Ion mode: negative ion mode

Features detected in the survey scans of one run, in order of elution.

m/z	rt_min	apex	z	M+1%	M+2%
210.944	0.04	5.1e0	-	-	-
116.930	0.05	2.5e1	-	-	-
146.943	0.06	1.4e1	-	-	-
615.699	0.06	5.1e0	-	-	-
660.652	0.06	3.0e0	-	-	-
307.854	0.08	7.1e0	-	-	-
463.794	0.08	4.1e0	-	-	-
150.918	0.08	4.1e0	-	-	-
615.732	0.09	3.0e0	-	-	-
118.992	0.10	1.2e1	-	-	-
233.930	0.10	2.0e0	-	-	-
173.872	0.11	1.7e1	-	-	-
178.855	0.12	3.0e0	-	-	-
377.803	0.12	2.0e0	-	-	-
161.890	0.13	3.0e0	-	-	-
190.932	0.14	1.9e1	-	-	-
137.008	0.15	3.7e1	-	-	-
160.896	0.15	5.1e0	-	-	-
177.908	0.15	4.1e0	-	-	-
180.981	0.15	2.0e0	-	-	-
145.935	0.16	1.0e1	-	-	-
116.927	0.17	2.6e1	-	-	-
162.983	0.18	9.1e0	-	-	-
134.986	0.19	8.1e0	-	-	-
101.943	0.19	5.8e0	-	-	-
162.892	0.20	1.5e1	-	-	-
118.993	0.22	1.2e1	-	-	-
171.878	0.22	6.1e0	-	-	-
190.930	0.24	2.0e1	-	-	-
128.926	0.24	5.1e0	-	-	-
195.916	0.24	3.0e0	-	-	-
172.879	0.24	2.0e0	-	-	-
146.938	0.25	2.0e1	-	-	-
352.852	0.25	1.1e1	-	-	-
159.900	0.26	7.3e0	-	-	-
156.891	0.26	6.2e0	-	-	-
134.991	0.27	1.1e1	-	-	-
128.926	0.27	5.1e0	-	-	-
264.871	0.27	2.0e0	-	-	-
173.873	0.30	1.5e1	-	-	-
570.741	0.30	4.1e0	-	-	-
134.870	0.31	3.0e0	-	-	-
137.009	0.32	4.0e1	-	-	-
190.927	0.32	2.3e1	-	-	-
178.977	0.33	1.1e1	-	-	-
163.888	0.33	2.0e0	-	-	-
183.016	0.34	1.2e1	-	-	-
161.880	0.35	3.0e0	-	-	-
173.869	0.36	1.6e1	-	-	-
118.997	0.36	8.5e0	-	-	-
116.930	0.36	2.6e1	-	-	-
159.896	0.36	1.1e1	-	-	-
146.892	0.36	5.1e0	-	-	-
171.878	0.36	4.1e0	-	-	-
147.889	0.36	4.1e0	-	-	-
218.869	0.38	1.5e1	-	-	-
145.932	0.40	9.1e0	-	-	-
158.896	0.40	9.0e0	-	-	-
161.893	0.40	5.1e0	-	-	-
186.879	0.41	4.1e0	-	-	-
262.856	0.41	1.2e1	-	-	-
152.894	0.41	3.0e0	-	-	-
541.775	0.42	4.1e0	-	-	-
100.931	0.43	6.1e0	-	-	-
243.810	0.43	2.0e0	-	-	-
453.776	0.43	2.0e0	-	-	-
206.973	0.44	1.9e1	-	-	-
146.938	0.46	1.9e1	-	-	-
263.866	0.46	1.2e1	-	-	-
160.894	0.47	1.1e1	-	-	-
145.932	0.48	1.3e1	-	-	-
134.993	0.48	7.5e0	-	-	-
182.889	0.48	2.0e0	-	-	-
183.008	0.49	9.3e0	-	-	-
194.911	0.49	4.1e0	-	-	-
217.860	0.50	1.3e1	-	-	-
115.918	0.50	8.8e0	-	-	-
306.839	0.50	2.0e0	-	-	-
132.869	0.51	3.0e0	-	-	-
379.780	0.52	6.1e0	-	-	-
103.923	0.52	1.4e1	-	-	-
190.930	0.53	2.1e1	-	-	-
173.872	0.56	1.8e1	-	-	-
162.977	0.56	1.0e1	-	-	-
677.709	0.57	3.0e0	-	-	-
116.926	0.58	2.7e1	-	-	-
146.939	0.58	1.9e1	-	-	-
100.934	0.58	6.6e0	-	-	-
178.847	0.58	5.1e0	-	-	-
615.703	0.58	3.0e0	-	-	-
118.998	0.59	1.0e1	-	-	-
101.941	0.60	7.8e0	-	-	-
100.941	0.60	6.1e0	-	-	-
114.951	0.60	5.1e0	-	-	-
159.890	0.62	6.1e0	-	-	-
134.983	0.63	1.0e1	-	-	-
469.793	0.63	7.1e0	-	-	-
188.855	0.63	3.0e0	-	-	-
270.856	0.63	4.1e0	-	-	-
160.896	0.64	9.1e0	-	-	-
116.929	0.65	2.7e1	-	-	-
162.984	0.65	2.0e1	-	-	-
134.866	0.66	2.0e0	-	-	-
102.987	0.71	3.5e1	-	-	-
175.963	0.71	1.9e1	-	-	-
228.971	0.72	4.5e1	-	-	-
428.916	0.72	4.4e1	-	-	-
1005.768	0.72	2.9e1	-	-	-
788.786	0.72	2.5e1	-	-	-
749.835	0.73	4.7e1	-	-	-
406.919	0.73	3.4e1	-	-	-
262.936	0.73	1.2e1	-	-	-
319.092	0.86	3.0e1	-	-	-
355.095	0.88	3.3e1	-	-	-
339.083	0.88	3.1e1	-	-	-
354.074	0.88	2.3e1	-	-	-
504.758	0.89	4.8e1	-	-	-
605.001	0.89	2.2e1	-	-	-
678.648	0.89	1.5e1	-	-	-
478.142	0.90	3.3e1	-	-	-
486.763	0.90	1.3e1	-	-	-
640.684	0.90	2.2e1	-	-	-
549.051	0.91	4.2e1	-	-	-
350.816	0.91	2.3e1	-	-	-
360.716	0.92	4.2e1	-	-	-
117.019	0.96	4.2e1	-	-	-
694.142	0.96	4.8e1	-	-	-
195.908	0.96	3.1e1	-	-	-
211.901	0.96	2.9e1	-	-	-
713.915	0.97	3.3e1	-	-	-
165.909	0.97	3.2e1	-	-	-
748.893	0.99	3.2e1	-	-	-
224.806	0.99	2.9e1	-	-	-
874.861	0.99	2.3e1	-	-	-
535.036	1.00	4.8e1	-	-	-
612.963	1.00	4.8e1	-	-	-
738.929	1.00	4.2e1	-	-	-
226.800	1.00	2.0e1	-	-	-
578.998	1.00	1.4e1	-	-	-
368.816	1.01	4.3e1	-	-	-
504.744	1.01	3.0e1	-	-	-
788.985	1.01	1.4e1	-	-	-
563.146	1.01	1.1e1	-	-	-
194.934	1.01	3.3e1	-	-	-
234.888	1.01	2.7e1	-	-	-
163.065	1.01	2.1e1	-	-	-
129.018	1.01	1.9e1	-	-	-
406.772	1.02	2.6e1	-	-	-
463.020	1.02	1.2e1	-	-	-
491.994	1.03	4.0e1	-	-	-
116.929	1.03	2.8e1	-	-	-
173.012	1.03	2.4e1	-	-	-
270.844	1.03	2.2e1	-	-	-
567.061	1.05	3.0e1	-	-	-
288.813	1.05	2.3e1	-	-	-
492.996	1.05	2.2e1	-	-	-
589.968	1.05	1.4e1	-	-	-
377.086	1.06	9.7e0	-	-	-
286.810	1.07	3.3e1	-	-	-
247.851	1.07	3.1e1	-	-	-
173.008	1.07	2.3e1	-	-	-
168.888	1.07	1.3e1	-	-	-
149.048	1.07	1.1e1	-	-	-
137.009	1.07	3.3e1	-	-	-
323.892	1.07	3.0e1	-	-	-
163.060	1.07	9.1e0	-	-	-
417.950	1.11	1.8e1	-	-	-
158.938	1.12	6.1e0	-	-	-
142.999	1.12	4.8e1	-	-	-
268.909	1.12	1.3e1	-	-	-
267.902	1.12	1.1e1	-	-	-
602.135	1.13	1.8e1	-	-	-
159.894	1.13	9.1e0	-	-	-
200.953	1.13	7.1e0	-	-	-
306.883	1.14	1.5e1	-	-	-
388.039	1.15	1.3e1	-	-	-
135.025	1.15	1.1e1	-	-	-
183.010	1.16	1.2e1	-	-	-
129.017	1.17	1.1e1	-	-	-
151.895	1.17	9.1e0	-	-	-
146.044	1.17	8.8e0	-	-	-
403.987	1.18	7.1e0	-	-	-
594.877	1.18	7.1e0	-	-	-
161.895	1.18	6.1e0	-	-	-
111.014	1.18	8.1e0	-	-	-
323.896	1.19	2.4e1	-	-	-
183.014	1.19	9.5e0	-	-	-
143.050	1.19	9.1e0	-	-	-
325.901	1.21	2.2e1	-	-	-
307.079	1.21	1.9e1	-	-	-
286.810	1.21	1.6e1	-	-	-
530.006	1.21	1.0e1	-	-	-
495.940	1.22	3.6e1	-	-	-
112.988	1.23	2.1e1	-	-	-
611.137	1.23	1.6e1	-	-	-
116.931	1.23	3.4e1	-	-	-
458.974	1.23	3.1e1	-	-	-
173.007	1.23	1.6e1	-	-	-
233.942	1.23	1.0e1	-	-	-
766.948	1.23	7.1e0	-	-	-
